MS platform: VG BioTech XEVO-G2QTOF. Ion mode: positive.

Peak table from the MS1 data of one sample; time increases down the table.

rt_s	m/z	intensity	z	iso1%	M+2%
56	495.012	5.9e2	-	-	-
56	494.008	4.2e2	-	-	-
56	305.967	4.1e2	-	-	-
56	335.978	4.8e2	-	-	-
56	69.033	6.8e2	-	-	-
56	251.077	6.1e2	-	-	-
56	133.045	4.1e2	-	-	-
56	118.089	3.6e2	-	-	-
56	306.004	7.0e2	-	-	-
56	95.049	4.2e2	-	-	-
56	366.110	3.9e2	-	-	-
56	494.018	3.6e2	-	-	-
56	397.038	6.6e2	-	-	-
56	351.067	6.4e2	-	-	-
56	168.063	3.9e2	-	-	-
56	115.038	7.1e2	-	-	-
56	353.072	4.3e2	-	-	-
56	186.075	6.3e2	-	-	-
56	414.051	5.6e2	-	-	-
56	117.053	4.3e2	-	-	-
56	285.114	4.1e2	-	-	-
56	187.106	3.9e2	-	-	-
56	378.020	3.6e2	-	-	-
56	414.045	8.5e2	-	-	-
56	686.250	6.3e2	-	-	-
56	194.140	4.2e2	-	-	-
57	143.125	1.0e3	-	-	-
57	558.086	9.4e2	-	-	-
57	99.043	8.9e2	-	-	-
57	354.106	5.9e2	-	-	-
57	199.107	5.0e2	-	-	-
57	837.109	5.0e2	-	-	-
57	69.033	1.1e3	-	-	-
57	147.065	1.0e3	-	-	-
57	289.094	6.9e2	-	-	-
57	136.075	4.5e2	-	-	-
57	441.095	4.4e2	-	-	-
57	129.016	4.0e2	-	-	-
57	370.083	3.7e2	-	-	-
57	109.028	1.0e3	-	-	-
